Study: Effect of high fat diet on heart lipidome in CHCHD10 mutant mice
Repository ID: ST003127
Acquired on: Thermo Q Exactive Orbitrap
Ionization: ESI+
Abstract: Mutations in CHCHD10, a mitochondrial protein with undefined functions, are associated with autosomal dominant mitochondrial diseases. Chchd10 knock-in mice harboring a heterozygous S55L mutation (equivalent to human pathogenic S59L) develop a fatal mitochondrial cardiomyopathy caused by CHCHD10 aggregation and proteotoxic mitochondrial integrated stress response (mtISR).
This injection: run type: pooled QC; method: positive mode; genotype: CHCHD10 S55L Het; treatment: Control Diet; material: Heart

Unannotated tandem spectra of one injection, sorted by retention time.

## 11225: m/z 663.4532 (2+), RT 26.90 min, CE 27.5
               m/z relative abundance
          495.2645                100
          551.3276                 77
          607.3900                 35
          454.8163                 21
          412.7697                 18
          439.2017                 17
          511.8520                 16
          496.8647                 15
          538.9096                 14
          497.8615                 10
          539.9109                 10
          341.3035                  9
          512.8525                  9
          400.7680                  8
          469.8040                  8
          620.8995                  7
          427.7556                  7
          136.0619                  6
          525.9012                  4
          384.7749                  4
          413.7708                  4
          621.8983                  4
          445.7630                  4
          455.8160                  3
          426.8215                  3
          483.8612                  3
          287.2354                  3
           55.0289                  3

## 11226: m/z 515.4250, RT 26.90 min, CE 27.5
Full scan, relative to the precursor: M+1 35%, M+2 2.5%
               m/z relative abundance
          102.1276                100
           88.1120                 20
          143.0160                  6

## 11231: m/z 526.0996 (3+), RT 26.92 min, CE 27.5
               m/z relative abundance
          405.1000                100
          133.0855                 85
          423.1107                 80
           89.0597                 64
          327.2010                 52
          102.1275                 37
          214.0440                 34
          441.1185                 34
           88.1120                 27
          177.1118                 27
          232.0546                 21
          339.0160                 17
          272.0479                 10
          239.1497                  8
         1110.6334                  6
          877.2684                  5
          192.0603                  5
          284.3597                  5
         1120.9224                  5
         1078.0846                  5
           85.1015                  5
           89.1113                  5
           71.0856                  4
           91.8071                  4
           91.8124                  4
          212.9338                  4
          308.7023                  4
           93.3476                  4

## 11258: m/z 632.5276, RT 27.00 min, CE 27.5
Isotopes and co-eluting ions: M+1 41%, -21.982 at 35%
               m/z relative abundance
          102.1275                100
           60.0810                  3

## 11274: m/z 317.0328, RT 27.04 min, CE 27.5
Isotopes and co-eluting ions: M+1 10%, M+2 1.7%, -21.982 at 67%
               m/z relative abundance
          214.0444                100
          232.0548                 18
          102.1276                  6
          107.9666                  5
           62.9819                  5
          256.2626                  4
          196.0343                  3

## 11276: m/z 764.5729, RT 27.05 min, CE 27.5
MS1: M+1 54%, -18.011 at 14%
               m/z relative abundance
          102.1275                100
           60.0810                  3

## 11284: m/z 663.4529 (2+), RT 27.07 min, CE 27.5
               m/z relative abundance
          495.2646                100
          551.3276                 77
          607.3894                 42
          412.7675                 22
          496.8614                 19
          454.8151                 19
          538.9130                 18
          511.8508                 17
          439.2014                 16
          469.8036                  9
          427.7548                  9
          136.0613                  8
          341.3036                  8
          620.8985                  8
          455.8134                  7
          399.7594                  7
          400.7619                  6
           91.8081                  4
          497.8624                  4
          428.7589                  4
          539.9107                  4
          413.7692                  3
          525.9022                  3
           55.0289                  3
          385.7738                  3
          512.8513                  3
          342.3097                  3
          102.1278                  3

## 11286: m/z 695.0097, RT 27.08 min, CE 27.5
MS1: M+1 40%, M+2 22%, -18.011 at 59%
               m/z relative abundance
          102.1275                100
           88.1121                 29
          260.3223                 21
          253.2132                 19

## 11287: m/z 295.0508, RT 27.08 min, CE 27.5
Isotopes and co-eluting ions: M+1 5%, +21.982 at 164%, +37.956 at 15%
               m/z relative abundance
          210.0732                100
          214.0445                 92
          107.9666                 86
          232.0547                 14
          221.1166                 10
           62.9820                  4
           85.0282                  3
           57.0700                  3
          235.1689                  3
          171.1384                  3
           90.9765                  3
          121.1006                  2
          109.1012                  2
          161.0959                  2
          222.1203                  2
          253.0346                  2
           99.0437                  2
           93.0697                  2
          123.0801                  2
          135.0804                  2
           81.0698                  2

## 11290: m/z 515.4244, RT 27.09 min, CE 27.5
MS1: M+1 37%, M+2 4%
               m/z relative abundance
          102.1275                100
           88.1119                 21
          143.0158                  4

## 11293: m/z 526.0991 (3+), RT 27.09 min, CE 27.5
               m/z relative abundance
          405.0997                100
          133.0858                 66
          423.1104                 54
           89.0594                 48
          327.2008                 35
          102.1276                 30
          214.0444                 26
          441.1199                 25
          177.1120                 24
           88.1120                 17
          339.0160                 17
          272.0475                  7
          239.1488                  7
          385.2737                  5
           71.0856                  5
          671.4762                  5
          890.1150                  4
          341.4463                  4
          637.5900                  4
          467.9677                  4
           57.0701                  4
          237.2819                  4
           85.1013                  3
          117.8110                  3
           54.2749                  3
          135.7315                  3
          107.7795                  3
          107.7677                  3

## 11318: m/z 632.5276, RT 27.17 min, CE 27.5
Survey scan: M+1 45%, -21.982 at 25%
               m/z relative abundance
          102.1275                100

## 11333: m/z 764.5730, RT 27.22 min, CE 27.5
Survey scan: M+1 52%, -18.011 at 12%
               m/z relative abundance
          102.1275                100
           60.0810                  3

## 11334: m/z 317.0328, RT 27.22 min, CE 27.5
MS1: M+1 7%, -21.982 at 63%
               m/z relative abundance
          214.0445                100
          232.0551                 18
          102.1275                  7
           62.9819                  6
          107.9665                  5
          256.2625                  3

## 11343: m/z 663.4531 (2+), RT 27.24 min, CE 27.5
               m/z relative abundance
          495.2650                100
          551.3271                 88
          607.3899                 35
          454.8155                 25
          412.7693                 19
          439.2034                 19
          496.8629                 18
          511.8488                 13
          341.3048                 12
          538.9092                 12
          136.0616                 10
          469.8026                 10
          620.8981                  9
          384.7738                  8
          427.7558                  8
          539.9097                  8
          455.8162                  7
          413.7708                  4
          525.9002                  4
           91.8104                  4
          400.7691                  4
          441.8049                  4
          512.8562                  3
          102.1275                  3
          497.8620                  3
          483.8544                  3
          428.7556                  3
           61.2582                  3

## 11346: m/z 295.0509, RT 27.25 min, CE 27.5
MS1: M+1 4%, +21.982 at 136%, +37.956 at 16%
               m/z relative abundance
          210.0732                100
          107.9666                 97
          214.0445                 97
          232.0552                 13
           62.9818                 10
          221.1162                  9
           95.0856                  4
           57.0701                  4
          123.0805                  4
          135.0796                  3
           81.0697                  3
          235.1677                  3
          151.1112                  3
          107.0853                  3
          192.0630                  3
           83.0854                  3
          137.0961                  3
           75.0219                  2
           59.0496                  2
           85.0282                  2
           97.0646                  2
          291.9304                  2
          168.0453                  2
           90.9767                  2
          232.0771                  2
          124.9980                  2

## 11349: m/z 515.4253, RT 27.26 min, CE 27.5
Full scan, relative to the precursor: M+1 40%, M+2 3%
               m/z relative abundance
          102.1276                100
           88.1119                 19
          143.0159                  4

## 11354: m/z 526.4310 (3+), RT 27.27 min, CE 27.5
               m/z relative abundance
          133.0855                100
           89.0596                100
          405.0989                 86
          423.1107                 78
          327.1996                 57
          177.1118                 39
          441.1211                 37
          102.1278                 31
           88.1119                 26
          214.0450                 12
          385.2702                 11
          232.0546                 10
          424.1085                  9
          272.0466                  7
         1272.4504                  7
           71.0854                  7
          118.8055                  6
          459.4289                  6
          521.1398                  6
          315.1315                  6
          530.4189                  6
           97.1134                  5
           83.5459                  5
          210.9003                  5
          109.0135                  5
           58.5134                  5
           68.9417                  5
           61.6554                  4

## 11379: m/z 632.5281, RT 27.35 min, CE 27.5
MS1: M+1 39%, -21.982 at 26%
               m/z relative abundance
          102.1276                100

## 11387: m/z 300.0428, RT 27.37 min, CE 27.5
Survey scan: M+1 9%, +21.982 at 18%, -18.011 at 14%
               m/z relative abundance
          214.0446                100
          232.0550                 17
           89.0596                  6
           62.9820                  5
          133.0856                  3
          282.0320                  3
          196.0343                  3

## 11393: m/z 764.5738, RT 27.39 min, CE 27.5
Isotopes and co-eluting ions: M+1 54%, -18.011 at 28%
               m/z relative abundance
          102.1276                100
           60.0810                  3
          184.0732                  3
          623.5020                  3

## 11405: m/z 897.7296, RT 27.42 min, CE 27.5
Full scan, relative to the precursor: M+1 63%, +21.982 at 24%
               m/z relative abundance
           81.0697                100
          102.1273                 82
          184.0728                 80
          109.1010                 58
          667.8586                 58
           95.0858                 53
          254.1107                 45
          599.4960                 45
          114.8618                 43
          346.6579                 43
          458.1508                 43
           67.0542                 43
           87.0447                 39
          106.9501                 36

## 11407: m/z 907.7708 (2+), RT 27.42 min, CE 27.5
               m/z relative abundance
          907.7695                100
          625.5156                 42
          603.5318                 34
          102.1278                 17
          226.9505                 13
          606.5491                 13
          607.5562                  7
          605.5452                  7
           74.0964                  6
          359.0303                  6
           95.0854                  6
          299.0629                  5
           85.1012                  5
           81.0696                  4
         1380.8936                  4
           91.8093                  4
          265.2526                  4
          608.5598                  4
          184.0721                  4
          362.9236                  4
          843.2255                  4
           83.0853                  3
          107.4843                  3
          266.0595                  3
          305.2425                  3
          146.9784                  3
           89.0601                  3
           69.3334                  3

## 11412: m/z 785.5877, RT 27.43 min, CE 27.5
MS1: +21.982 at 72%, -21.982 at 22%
               m/z relative abundance
          184.0730                100
          185.0770                  4
           86.0963                  3

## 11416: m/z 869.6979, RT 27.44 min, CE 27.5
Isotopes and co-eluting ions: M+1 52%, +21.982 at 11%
               m/z relative abundance
           89.0595                100
          184.0726                 60
          855.6457                 31
          191.0075                 26
          164.0142                 24
          116.0808                 24

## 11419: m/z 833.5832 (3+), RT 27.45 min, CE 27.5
               m/z relative abundance
          184.0730                100
          650.5123                 16
          146.9816                 13
          355.0695                 10
          833.5934                 10
           86.0963                  9
          239.0944                  7
          356.0691                  7
           91.8097                  7
          299.0618                  7
          185.0755                  4
          357.0653                  3
          649.5077                  2
         1197.2338                  2
         2027.7689                  2
         1974.0671                  2
         2001.5704                  2
          552.1815                  2

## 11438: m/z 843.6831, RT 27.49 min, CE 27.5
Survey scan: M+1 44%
               m/z relative abundance
          184.0730                100
          185.0769                  7
          467.1142                  6
          438.3046                  5
          356.7406                  5
          763.8758                  5
          741.4232                  5
           54.0527                  3

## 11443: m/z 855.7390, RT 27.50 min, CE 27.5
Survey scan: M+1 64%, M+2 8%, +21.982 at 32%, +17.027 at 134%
               m/z relative abundance
          184.0727                100
          855.7344                 46
          599.5004                 16
          577.5187                 11
          226.9510                 10
           86.0962                 10
          551.5004                  9
          689.0670                  9
          539.6470                  8
          726.2088                  8
          801.1927                  7
          344.2715                  7

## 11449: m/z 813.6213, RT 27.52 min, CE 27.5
               m/z relative abundance
          184.0730                100
          185.0765                 10
          197.0804                  4
          186.0775                  4
           86.0962                  3
